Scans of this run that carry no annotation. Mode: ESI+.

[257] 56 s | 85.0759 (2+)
Moderate | 57.0449; 58.0654
Intense | 68.0496; 85.0760

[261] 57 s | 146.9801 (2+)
Faint | 105.0447; 105.9537; 120.0556; 146.9802
Moderate | 64.9274
Intense | 123.9644

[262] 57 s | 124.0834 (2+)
Faint | 82.0526; 83.0239; 83.0561; 83.0603
Intense | 124.0870

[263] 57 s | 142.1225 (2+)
Faint | 56.0497; 59.0606; 60.0447; 83.0854; 84.0808; 99.0553; 101.0710; 112.0870; 142.1226
Moderate | 55.0546; 57.0702; 83.0604
Intense | 100.0505; 100.0869

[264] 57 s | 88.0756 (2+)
Faint | 60.0446; 71.0492; 72.9981
Moderate | 70.0652
Intense | 88.0757

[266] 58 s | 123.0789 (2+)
Faint | 123.0792
Intense | 82.0526

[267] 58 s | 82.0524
Faint | 50.9654
Moderate | 54.0342; 64.9968; 66.0060
Intense | 55.0375; 82.0526

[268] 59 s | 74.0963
Faint | 74.0601
Intense | 74.0964

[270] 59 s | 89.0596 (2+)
Faint | 56.3611; 56.4103; 56.9881; 60.2355; 66.2442; 69.2896; 69.7631; 74.2414; 78.4236
Moderate | 58.0290; 71.0685; 72.0444
Intense | 89.0597

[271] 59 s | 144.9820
Faint | 89.0596; 103.9555; 144.9821
Moderate | 62.9292
Intense | 121.9661

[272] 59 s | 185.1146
Faint | 55.0545; 57.0337; 59.0605; 69.0699; 72.0444; 83.1016; 85.0647; 86.0966; 95.0853; 99.0666; 101.0458; 107.0853; 109.1010; 114.0913; 121.1013; 125.0959; 126.0661; 129.0181; 144.0552; 167.1066; 168.1380
Intense | 185.1149

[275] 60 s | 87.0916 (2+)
Faint | 59.0493; 60.0446; 69.0336
Moderate | 59.0607
Intense | 70.0652; 87.0917

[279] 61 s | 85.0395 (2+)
Faint | 57.0450; 58.0654; 68.0496
Intense | 85.0396

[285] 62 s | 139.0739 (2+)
Faint | 55.0546; 57.0450; 58.0291; 72.0808; 83.0854; 93.0700; 96.0556; 97.0650; 111.0795; 112.0505; 112.0868; 121.1012
Moderate | 56.0498; 57.0212; 68.9972; 81.0448; 97.0761; 98.0712; 111.0077; 122.0713; 139.0746
Intense | 98.0475

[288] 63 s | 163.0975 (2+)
Faint | 52.7180; 59.2304; 68.6266; 82.0524; 82.2237; 82.9558; 83.0855; 86.9365; 89.4987; 95.0602; 107.0702; 123.0789; 140.3260
Moderate | 55.0545; 101.0961; 136.0868
Intense | 54.0342; 57.0702; 81.0447; 89.0597; 122.0712; 163.0977

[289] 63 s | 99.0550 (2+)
Faint | 54.0341; 55.0375; 55.0545; 57.0576; 58.0529; 59.0606; 70.0653; 71.0492; 71.0604; 79.0543; 81.0447; 81.0699; 84.0556; 115.4964
Moderate | 56.0498; 57.0450; 58.0290; 58.0654; 72.0444; 82.0481; 82.0651
Intense | 99.0553

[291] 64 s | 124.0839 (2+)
Faint | 54.1958; 79.2335; 83.0239; 83.0558; 83.0603; 84.6015; 88.6077; 97.0758; 109.8233; 112.2147; 132.0888; 144.9830
Intense | 124.0870

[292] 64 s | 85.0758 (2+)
Moderate | 57.0451; 58.0654; 68.0496
Intense | 85.0760

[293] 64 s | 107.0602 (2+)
Faint | 63.0442; 79.0542; 80.0494; 91.0542
Moderate | 89.0597; 107.0604
Intense | 66.0340

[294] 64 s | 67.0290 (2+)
Faint | 67.0544
Intense | 67.0292

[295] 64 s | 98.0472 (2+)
Faint | 56.0372; 56.0498; 57.0212; 70.0652; 71.0604
Moderate | 54.0342; 98.0474
Intense | 57.0450; 81.0447

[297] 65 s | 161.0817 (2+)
Faint | 54.0342; 67.0292; 69.0447; 92.0494; 94.0525; 107.0603; 108.0557; 111.0552; 119.0604; 133.0645; 135.0665; 138.0661; 144.0556
Moderate | 68.0496; 79.0291; 93.0447; 95.0604; 96.0443; 121.0635; 134.0713
Intense | 120.0556; 161.0822

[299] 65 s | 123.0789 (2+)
Faint | 51.1896; 53.2885; 55.9036; 72.9941; 86.8599; 110.2954
Moderate | 104.2661; 114.5146; 115.9244; 123.0803; 126.4344
Intense | 82.0526

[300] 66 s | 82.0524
Faint | 63.0259; 78.9360
Intense | 54.0341; 55.0375; 82.0525

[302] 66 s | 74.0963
Faint | 74.0600
Intense | 74.0964

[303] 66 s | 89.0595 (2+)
Faint | 51.8665; 57.0450; 58.0290; 61.6922; 63.9063; 65.6429; 66.9707; 71.0684; 90.5726; 92.0519; 96.6086; 108.7988
Moderate | 72.0444
Intense | 89.0597

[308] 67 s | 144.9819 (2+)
Faint | 89.0597; 103.9554; 144.9820
Moderate | 62.9292
Intense | 121.9661

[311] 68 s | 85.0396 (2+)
Faint | 56.0497; 57.0450; 58.0654; 68.0496; 82.8774
Intense | 85.0396

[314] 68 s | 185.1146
Faint | 57.0701; 59.0210; 72.0808; 114.0913; 114.1413; 121.1010; 121.9390; 124.8960; 129.0183; 139.0758; 150.1792; 160.9292; 167.1071; 169.8554
Intense | 185.1149

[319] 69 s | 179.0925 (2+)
Faint | 68.0496; 96.0556; 110.0712; 120.0556; 138.0663; 161.0821
Moderate | 56.0134; 95.0603; 97.0396; 179.0927
Intense | 137.0822

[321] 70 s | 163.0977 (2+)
Faint | 55.7224; 57.1437; 58.4205; 61.9014; 63.0629; 79.2351; 83.0854; 97.2363; 100.5870; 106.5205; 132.3215; 140.3878; 166.8147
Moderate | 55.0545; 101.0960; 107.0703
Intense | 54.0342; 57.0702; 81.0448; 89.0597; 122.0713; 163.0978

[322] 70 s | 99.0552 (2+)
Faint | 54.0341; 55.0374; 55.0546; 57.0576; 58.0528; 68.0496; 71.0492; 71.0604; 79.0542; 81.0447; 81.0699; 84.0556; 91.6226
Moderate | 56.0498; 57.0450; 58.0654; 72.0444; 82.0480; 82.0651
Intense | 58.0290; 99.0552

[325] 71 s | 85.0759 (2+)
Moderate | 57.0450; 58.0654
Intense | 68.0496; 85.0760

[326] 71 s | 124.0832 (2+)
Faint | 82.0525; 83.0240; 83.0560; 83.0603
Intense | 124.0870

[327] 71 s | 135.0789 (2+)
Faint | 67.0291; 68.0370; 79.0541; 82.0525; 93.0700; 95.0603; 108.0556; 108.0682; 120.0555
Moderate | 107.0855
Intense | 93.0447; 94.0525; 135.0791

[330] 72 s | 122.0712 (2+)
Faint | 62.9292; 68.0495; 81.0209; 82.0525; 95.0604; 105.0447
Moderate | 54.0342; 81.0447
Intense | 122.0713

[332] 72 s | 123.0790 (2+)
Faint | 123.0791
Intense | 82.0526

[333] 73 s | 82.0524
Faint | 51.0115
Moderate | 54.0341
Intense | 55.0375; 82.0525

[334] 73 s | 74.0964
Faint | 56.0498
Intense | 74.0964

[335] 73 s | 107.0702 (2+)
Faint | 79.0542; 80.0495; 91.0543
Moderate | 89.0597
Intense | 66.0340

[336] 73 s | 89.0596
Faint | 71.0685
Moderate | 58.0290; 72.0443
Intense | 89.0597

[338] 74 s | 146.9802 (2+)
Faint | 105.9537; 146.9802
Moderate | 64.9274
Intense | 123.9644

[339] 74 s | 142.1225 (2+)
Faint | 56.0498; 59.0606; 60.0446; 83.0604; 83.0854; 99.0552; 101.0710; 101.0961; 112.0869; 124.0507
Moderate | 55.0546; 142.1227
Intense | 57.0702; 100.0505; 100.0869

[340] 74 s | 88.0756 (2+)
Faint | 60.0446; 72.9980
Moderate | 70.0652
Intense | 88.0757

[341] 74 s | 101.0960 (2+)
Faint | 55.0545; 56.0498
Moderate | 57.0702; 60.0446
Intense | 59.0606

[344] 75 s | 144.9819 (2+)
Faint | 89.0597; 103.9555; 144.9822
Moderate | 62.9292
Intense | 121.9661

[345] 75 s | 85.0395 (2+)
Faint | 57.0450; 58.0654; 68.0496
Intense | 85.0396

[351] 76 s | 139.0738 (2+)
Faint | 55.0545; 56.0498; 57.0450; 69.0699; 81.0447; 83.0490; 83.0854; 93.0698; 95.0855; 97.0651; 97.0760; 112.0506; 121.1012; 122.0713
Moderate | 57.0212; 58.0290; 68.9972; 98.0713; 111.0077; 139.0745
Intense | 98.0474

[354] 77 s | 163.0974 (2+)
Faint | 61.5029; 67.2629; 67.9287; 76.2050; 81.6536; 82.7217; 82.9678; 83.0854; 104.5448
Moderate | 55.0545; 101.0961; 107.0703; 136.0870
Intense | 54.0342; 57.0702; 81.0447; 89.0597; 122.0712; 163.0978

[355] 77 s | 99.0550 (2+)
Faint | 54.0341; 55.0375; 55.0545; 58.0528; 59.0606; 68.0497; 70.0651; 71.0491; 71.0604; 81.0448; 81.0698; 82.0417; 84.0554
Moderate | 56.0498; 57.0450; 58.0290; 58.0654; 72.0444; 82.0481; 82.0651
Intense | 99.0553

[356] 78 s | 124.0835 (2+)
Faint | 82.0525; 83.0239; 83.0559; 83.0603
Intense | 124.0869

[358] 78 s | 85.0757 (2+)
Moderate | 57.0450; 58.0654
Intense | 68.0496; 85.0760

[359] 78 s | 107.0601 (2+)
Faint | 56.0498; 63.0443; 79.0542; 80.0494; 91.0542
Moderate | 89.0597; 107.0603
Intense | 66.0340

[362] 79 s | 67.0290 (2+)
Faint | 67.0542
Intense | 67.0292

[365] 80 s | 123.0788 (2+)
Faint | 123.0793
Intense | 82.0526

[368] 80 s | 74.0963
Faint | 56.0497
Intense | 74.0964

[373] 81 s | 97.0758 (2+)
Faint | 54.0341; 55.0545; 56.0134; 57.0576; 68.0495; 69.0448; 69.0699; 70.0652; 79.0542; 80.0495; 82.0525
Moderate | 56.0498
Intense | 97.0760

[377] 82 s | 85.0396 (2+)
Faint | 68.0496
Intense | 85.0396

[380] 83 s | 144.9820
Faint | 57.0702; 89.0596; 103.9555; 144.9821
Moderate | 62.9292
Intense | 121.9661

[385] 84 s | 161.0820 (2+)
Faint | 52.0185; 54.0341; 66.0339; 67.0292; 87.0440; 92.0494; 95.0604; 107.0603; 108.0555; 111.0553; 119.0605; 133.0646; 135.0665; 138.0664
Moderate | 68.0496; 79.0290; 93.0447; 96.0443; 121.0634; 134.0713
Intense | 120.0556; 161.0822

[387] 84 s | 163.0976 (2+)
Faint | 57.3174; 72.7282; 82.0525; 83.0855; 90.3510; 101.0959; 106.3233; 107.0703; 123.0794; 129.1426; 130.0804; 135.6040; 136.0869; 146.6571; 151.3147
Moderate | 55.0545
Intense | 54.0342; 57.0702; 81.0447; 89.0596; 122.0712; 163.0978

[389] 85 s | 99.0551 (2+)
Faint | 54.0341; 55.0374; 55.0546; 57.0576; 57.0702; 58.0528; 59.0606; 70.0651; 71.0492; 71.0603; 79.0541; 81.0446; 81.0699; 84.0555
Moderate | 56.0498; 57.0450; 58.0290; 58.0654; 72.0444; 82.0480; 82.0651
Intense | 99.0552

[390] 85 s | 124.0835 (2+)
Faint | 73.8396; 82.0525; 83.0239; 83.0560; 83.0603; 97.0759
Intense | 124.0869

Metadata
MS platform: Thermo Exactive Plus Orbitrap
Sample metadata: method: HILIC, positive mode; run type: blank
Study: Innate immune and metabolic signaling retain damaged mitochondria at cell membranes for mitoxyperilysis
